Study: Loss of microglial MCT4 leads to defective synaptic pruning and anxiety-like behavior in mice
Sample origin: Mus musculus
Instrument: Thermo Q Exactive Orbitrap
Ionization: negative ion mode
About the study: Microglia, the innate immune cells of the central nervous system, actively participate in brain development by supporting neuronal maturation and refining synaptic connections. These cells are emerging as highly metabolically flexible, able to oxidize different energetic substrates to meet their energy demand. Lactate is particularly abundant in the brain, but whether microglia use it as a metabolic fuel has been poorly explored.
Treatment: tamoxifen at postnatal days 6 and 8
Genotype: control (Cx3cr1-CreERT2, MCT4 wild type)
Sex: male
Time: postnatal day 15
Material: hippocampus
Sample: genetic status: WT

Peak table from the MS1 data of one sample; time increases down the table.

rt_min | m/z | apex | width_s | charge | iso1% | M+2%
1.72 | 133.051 | 2.2e4 | 3 | - | - | -
1.72 | 91.930 | 2.2e4 | 28 | - | - | -
1.72 | 158.938 | 1.5e4 | 50 | - | - | -
1.72 | 301.165 | 1.4e4 | 3 | - | - | -
1.72 | 187.097 | 1.3e4 | 9 | - | - | -
1.72 | 108.922 | 1.2e4 | 11 | - | - | -
1.72 | 194.923 | 1.2e4 | 7 | - | - | -
1.72 | 116.932 | 9.9e3 | 5 | - | - | -
1.72 | 222.961 | 9.7e3 | 11 | - | - | -
1.72 | 283.155 | 8.0e3 | 5 | - | - | -
1.72 | 216.991 | 7.4e3 | 11 | - | - | -
1.72 | 246.886 | 6.9e3 | 12 | - | - | -
1.72 | 191.983 | 6.9e3 | 11 | - | - | -
1.72 | 130.956 | 6.1e3 | 5 | - | - | -
1.72 | 116.920 | 6.1e3 | 7 | - | - | -
1.72 | 156.065 | 6.0e3 | 6 | - | - | -
1.72 | 111.044 | 6.0e3 | 7 | - | - | -
1.72 | 261.914 | 5.7e3 | 7 | - | - | -
1.72 | 238.912 | 5.6e3 | 4 | - | - | -
1.72 | 141.984 | 5.1e3 | 5 | - | - | -
1.72 | 181.086 | 5.0e3 | 3 | - | - | -
1.72 | 96.055 | 4.8e3 | 13 | - | - | -
1.73 | 183.102 | 2.5e4 | 3 | - | - | -
1.73 | 227.128 | 2.3e4 | 3 | - | - | -
1.73 | 127.111 | 1.9e4 | 3 | - | - | -
1.73 | 199.097 | 1.2e4 | 11 | - | - | -
1.73 | 168.019 | 1.2e4 | 3 | - | - | -
1.73 | 159.938 | 1.1e4 | 6 | - | - | -
1.73 | 155.107 | 1.1e4 | 6 | - | - | -
1.73 | 243.123 | 9.6e3 | 3 | - | - | -
1.73 | 211.097 | 8.0e3 | 2 | - | - | -
1.73 | 91.920 | 7.4e3 | 16 | - | - | -
1.73 | 257.139 | 7.4e3 | 6 | - | - | -
1.73 | 150.988 | 7.3e3 | 2 | - | - | -
1.73 | 153.091 | 6.7e3 | 3 | - | - | -
1.74 | 227.041 | 1.1e5 | 4 | - | - | -
1.74 | 234.064 | 6.5e4 | 1 | - | - | -
1.74 | 173.117 | 6.0e4 | 3 | - | - | -
1.74 | 160.910 | 5.5e4 | 6 | - | - | -
1.74 | 244.997 | 2.9e4 | 2 | - | - | -
1.74 | 225.113 | 1.6e4 | 3 | - | - | -
1.74 | 127.075 | 1.4e4 | 12 | - | - | -
1.74 | 239.128 | 1.0e4 | 3 | - | - | -
1.74 | 159.065 | 8.9e3 | 6 | - | - | -
1.74 | 183.138 | 7.5e3 | 3 | - | - | -
1.74 | 195.102 | 5.5e3 | 3 | - | - | -
1.74 | 197.154 | 5.3e3 | 2 | - | - | -
1.75 | 158.911 | 5.9e4 | 6 | - | - | -
1.75 | 213.025 | 5.8e4 | 4 | - | - | -
1.75 | 247.072 | 3.0e4 | 2 | - | - | -
1.75 | 100.990 | 1.1e4 | 4 | - | - | -
1.75 | 229.037 | 6.6e3 | 2 | - | - | -
1.76 | 249.077 | 1.0e5 | 2 | - | - | -
1.76 | 225.007 | 9.0e4 | 2 | - | - | -
1.76 | 315.181 | 4.1e4 | 2 | - | - | -
1.76 | 159.083 | 1.7e4 | 4 | - | - | -
1.76 | 226.006 | 1.6e4 | 3 | - | - | -
1.76 | 197.117 | 1.2e4 | 4 | - | - | -
1.76 | 131.070 | 1.0e4 | 18 | - | - | -
1.76 | 247.137 | 8.5e3 | 2 | - | - | -
1.76 | 241.144 | 7.5e4 | 3 | - | - | -
1.76 | 157.068 | 6.3e4 | 4 | - | - | -
1.76 | 185.081 | 2.0e4 | 3 | - | - | -
1.76 | 285.134 | 2.0e4 | 2 | - | - | -
1.76 | 261.059 | 1.8e4 | 4 | - | - | -
1.76 | 137.023 | 1.3e4 | 10 | - | - | -
1.76 | 305.032 | 1.1e4 | 4 | - | - | -
1.76 | 180.972 | 9.2e3 | 7 | - | - | -
1.76 | 128.052 | 9.1e3 | 10 | - | - | -
1.77 | 269.139 | 6.1e4 | 2 | - | - | -
1.77 | 199.133 | 4.4e4 | 3 | - | - | -
1.77 | 235.100 | 2.2e4 | 5 | - | - | -
1.77 | 226.996 | 1.5e4 | 6 | - | - | -
1.77 | 253.111 | 1.3e4 | 3 | - | - | -
1.77 | 219.175 | 9.2e3 | 63 | - | - | -
1.78 | 114.935 | 6.9e4 | 5 | - | - | -
1.78 | 82.039 | 6.3e4 | 19 | - | - | -
1.78 | 369.228 | 5.9e4 | 2 | - | - | -
1.78 | 118.925 | 5.3e4 | 12 | - | - | -
1.78 | 339.002 | 3.2e4 | 4 | 1 | 26 | -
1.78 | 93.000 | 3.0e4 | 6 | - | - | -
1.78 | 102.955 | 1.9e4 | 6 | - | - | -
1.78 | 287.063 | 1.7e4 | 2 | - | - | -
1.78 | 136.890 | 1.7e4 | 5 | - | - | -
1.78 | 267.160 | 1.0e4 | 4 | - | - | -
1.78 | 194.988 | 7.1e3 | 5 | - | - | -
1.78 | 226.144 | 6.4e3 | 2 | - | - | -
1.78 | 240.160 | 7.6e4 | 3 | 1 | 11 | -
1.78 | 187.133 | 6.7e4 | 2 | - | - | -
1.78 | 129.054 | 6.4e4 | 18 | - | - | -
1.78 | 307.065 | 5.9e4 | 4 | - | - | -
1.78 | 241.057 | 5.9e4 | 2 | - | - | -
1.78 | 134.893 | 5.7e4 | 5 | - | - | -
1.78 | 175.079 | 4.8e4 | 4 | - | - | -
1.78 | 249.153 | 4.4e4 | 2 | - | - | -
1.78 | 171.138 | 3.7e4 | 19 | - | - | -
1.78 | 142.019 | 2.9e4 | 12 | - | - | -
1.78 | 163.078 | 2.8e4 | 5 | - | - | -
1.78 | 162.099 | 2.6e4 | 7 | - | - | -
1.78 | 177.094 | 2.2e4 | 4 | - | - | -
